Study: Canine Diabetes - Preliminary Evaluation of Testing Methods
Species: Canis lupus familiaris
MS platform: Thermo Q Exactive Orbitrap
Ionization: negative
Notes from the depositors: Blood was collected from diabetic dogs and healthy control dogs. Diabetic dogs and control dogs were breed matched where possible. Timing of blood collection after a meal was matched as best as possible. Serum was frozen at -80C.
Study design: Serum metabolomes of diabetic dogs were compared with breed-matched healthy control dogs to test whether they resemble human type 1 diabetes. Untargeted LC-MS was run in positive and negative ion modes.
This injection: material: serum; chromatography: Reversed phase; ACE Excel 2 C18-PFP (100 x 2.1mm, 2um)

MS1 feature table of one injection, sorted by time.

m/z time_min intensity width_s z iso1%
138.0673 0.06 6.3e4 1 - -
162.0674 0.06 5.6e4 1 - -
277.0115 0.06 5.4e4 1 - -
130.9312 0.06 4.1e4 1 - -
168.9895 0.06 3.3e4 1 - -
146.9234 0.07 4.0e5 1 - -
118.9271 0.07 2.7e5 1 - -
99.9255 0.07 2.1e5 1 - -
328.9039 0.07 2.0e5 1 - -
194.9242 0.07 1.9e5 1 - -
260.9162 0.07 1.8e5 1 - -
148.9188 0.07 1.8e5 1 - -
129.9758 0.07 1.7e5 1 - -
216.8535 0.07 1.6e5 1 - -
396.8914 0.07 1.4e5 1 - -
320.8884 0.07 1.3e5 1 - -
342.8734 0.07 1.3e5 1 - -
249.9641 0.07 9.6e4 1 - -
102.9333 0.07 8.9e4 1 - -
141.9238 0.07 8.7e4 2 - -
262.9114 0.07 7.2e4 1 - -
310.8627 0.07 6.9e4 1 - -
330.8986 0.07 6.6e4 1 - -
104.9289 0.07 4.4e4 1 - -
143.9390 0.07 3.7e5 1 - -
109.9860 0.07 3.1e5 1 - -
310.9313 0.07 2.8e5 1 - -
102.9487 0.07 2.7e5 1 - -
178.9778 0.07 2.7e5 1 - -
128.9597 0.07 2.2e5 1 - -
136.8629 0.07 2.2e5 1 - -
189.9310 0.07 2.1e5 1 - -
240.9110 0.07 2.0e5 1 - -
378.9184 0.07 1.7e5 1 - -
308.8638 0.07 1.6e5 1 - -
139.8971 0.07 1.4e5 1 - -
121.0295 0.07 1.4e5 1 - -
113.9808 0.07 1.3e5 2 - -
143.9237 0.07 1.3e5 1 - -
177.9000 0.07 1.0e5 1 - -
264.9344 0.07 1.0e5 1 - -
150.9829 0.07 9.8e4 3 - -
255.9162 0.07 8.5e4 1 - -
154.9743 0.07 7.4e4 1 - -
446.9059 0.07 7.4e4 1 - -
332.9217 0.07 7.3e4 2 - -
207.9313 0.07 7.2e4 1 - -
257.9189 0.07 7.2e4 1 - -
133.9102 0.07 7.0e4 1 - -
137.0242 0.07 7.0e4 1 - -
145.9418 0.07 6.8e4 1 - -
388.8762 0.07 6.2e4 1 - -
186.9323 0.07 5.9e4 1 - -
300.9035 0.07 5.6e4 1 - -
213.0546 0.07 5.5e4 1 - -
256.9204 0.07 5.4e4 1 - -
299.9192 0.07 5.1e4 2 - -
323.9034 0.07 4.5e4 1 - -
145.9191 0.07 4.4e4 1 - -
167.8712 0.07 4.1e4 1 - -
99.9489 0.07 4.0e4 1 - -
140.9394 0.07 3.9e4 3 - -
339.9117 0.07 3.8e4 1 - -
125.0357 0.08 3.4e5 1 - -
107.0250 0.08 3.4e5 1 - -
111.0200 0.08 2.8e5 1 - -
152.9785 0.08 2.4e5 5 - -
164.9570 0.08 2.0e5 1 - -
140.0467 0.08 2.0e5 1 - -
123.0201 0.08 1.9e5 1 - -
152.0466 0.08 1.9e5 1 - -
127.0514 0.08 1.5e5 1 - -
137.0357 0.08 1.5e5 1 - -
231.9316 0.08 1.4e5 4 - -
121.0408 0.08 1.4e5 1 - -
164.0467 0.08 1.3e5 1 - -
95.0247 0.08 1.2e5 1 - -
140.9862 0.08 1.1e5 3 - -
116.0353 0.08 1.1e5 1 - -
232.9146 0.08 6.2e4 8 - -
82.0294 0.08 5.2e4 2 - -
185.9334 0.08 4.1e4 1 - -
130.0146 0.08 4.2e5 3 - -
84.0087 0.08 3.1e5 1 - -
103.0034 0.08 3.0e5 5 - -
124.0278 0.08 1.7e5 1 - -
114.0196 0.08 1.7e5 25 - -
155.9915 0.08 1.4e5 1 - -
75.0082 0.08 1.2e5 33 - -
157.0254 0.08 9.5e4 2 - -
139.0150 0.08 7.5e4 1 - -
86.0243 0.08 6.5e4 4 - -
72.0085 0.08 3.9e4 4 - -
188.9129 0.08 3.1e5 32 - -
199.9812 0.08 1.1e5 2 - -
344.8798 0.08 8.3e4 30 - -
171.9105 0.08 6.9e4 4 - -
424.9200 0.08 6.9e4 29 - -
216.9393 0.08 4.8e4 4 - -
254.8845 0.08 4.5e4 31 - -
305.9416 0.08 3.1e4 4 - -
229.9157 0.09 5.9e4 14 - -
227.9004 0.09 5.0e4 16 - -
148.9439 0.09 6.6e4 30 - -
180.8810 0.09 4.5e4 30 - -
185.9131 0.10 1.1e5 4 - -
154.8984 0.10 4.1e4 9 - -
178.8840 0.10 1.3e5 30 - -
207.0509 0.10 9.0e4 13 - -
156.8952 0.10 3.5e4 13 - -
146.9466 0.13 1.8e5 30 - -
197.8079 0.13 1.5e5 12 - -
195.8109 0.13 1.3e5 12 - -
89.0750 0.13 6.6e4 4 - -
199.8050 0.13 6.5e4 13 - -
205.8396 0.13 3.3e4 16 - -
88.8990 0.14 8.2e4 6 - -
231.9552 0.14 4.9e4 26 - -
211.9811 0.14 4.9e4 14 - -
128.0354 0.14 4.8e4 24 - -
149.0090 0.14 4.3e4 25 - -
137.9809 0.14 4.2e4 9 - -
115.9908 0.14 3.4e4 9 - -
207.8367 0.14 3.3e4 15 - -
100.9880 0.15 6.1e4 5 - -
127.9991 0.15 3.9e4 29 - -
88.9013 0.15 3.3e4 4 - -
186.0020 0.15 3.1e4 20 - -
92.0250 0.15 4.3e5 12 1 5
89.0096 0.15 1.3e5 7 - -
97.0039 0.15 4.9e4 23 - -
132.9698 0.17 3.7e4 14 - -
138.0309 0.18 1.2e5 13 1 5
101.0243 0.18 3.8e4 33 - -
255.8221 0.19 6.5e4 23 - -
115.0149 0.19 5.0e4 33 - -
189.9992 0.19 3.5e4 31 - -
100.9879 0.21 8.3e4 7 - -
103.0146 0.22 1.4e5 33 - -
153.9468 0.22 4.2e4 23 - -
101.9750 0.22 3.9e4 27 - -
92.9743 0.26 4.7e4 31 - -
89.0752 0.28 8.8e4 5 - -
88.8995 0.28 7.3e4 3 - -
257.8190 0.28 6.3e4 24 - -
112.9990 0.29 2.1e5 30 1 3
127.0150 0.30 5.5e4 34 - -
117.9863 0.33 1.4e5 31 - -
150.9628 0.33 8.1e4 32 - -
99.0084 0.33 3.5e4 15 - -
160.9179 0.37 5.6e4 31 - -
89.0110 0.39 1.2e5 6 - -
88.8993 0.39 4.4e4 5 - -
88.9651 0.40 1.7e5 27 - -
96.9693 0.41 3.6e5 33 - -
186.9648 0.41 1.5e5 31 - -
134.9939 0.44 1.5e5 30 - -
92.0067 0.45 1.2e5 34 - -
90.9920 0.47 3.3e5 33 - -
133.0143 0.47 1.1e5 29 - -
196.9206 0.47 6.7e4 31 - -
93.0076 0.47 5.6e4 33 - -
178.9834 0.48 1.7e5 31 - -
148.9546 0.49 8.6e4 32 - -
222.9471 0.49 7.7e4 34 - -
132.9950 0.49 5.2e4 31 - -
208.9468 0.49 3.9e4 32 - -
278.9799 0.49 3.7e4 26 - -
89.0749 0.51 7.9e4 4 - -
88.8992 0.51 7.4e4 7 - -
322.8979 0.52 2.1e5 31 - -
100.9879 0.52 1.0e5 17 - -
221.9408 0.52 6.5e4 32 - -
176.9360 0.52 6.4e4 32 - -
232.9027 0.55 3.4e5 31 - -
202.9414 0.56 3.5e5 22 1 5
222.9357 0.56 9.9e4 31 - -
204.9795 0.56 8.6e4 29 - -
199.8050 0.56 4.1e4 4 - -
298.9167 0.57 1.8e5 31 - -
207.8367 0.57 3.8e4 5 - -
205.8397 0.57 3.6e4 4 - -
164.9272 0.59 4.1e5 4 - -
216.9299 0.59 3.2e5 4 - -
307.9291 0.59 1.5e5 6 - -
288.9365 0.59 1.5e5 3 - -
166.9244 0.59 1.2e5 4 - -
130.9837 0.59 8.6e4 3 - -
136.9323 0.59 7.8e4 7 - -
148.9496 0.59 6.6e4 3 - -
256.9551 0.59 5.0e4 31 - -
118.9658 0.59 3.1e4 4 - -
418.9030 0.60 3.1e5 25 - -
302.8984 0.60 1.9e5 3 - -
284.9177 0.60 1.4e5 6 - -
178.9490 0.60 1.2e5 4 - -
530.8812 0.60 6.9e4 3 - -
328.9085 0.60 5.7e4 4 - -
204.9571 0.60 4.4e4 6 - -
226.9660 0.62 2.9e5 4 1 16
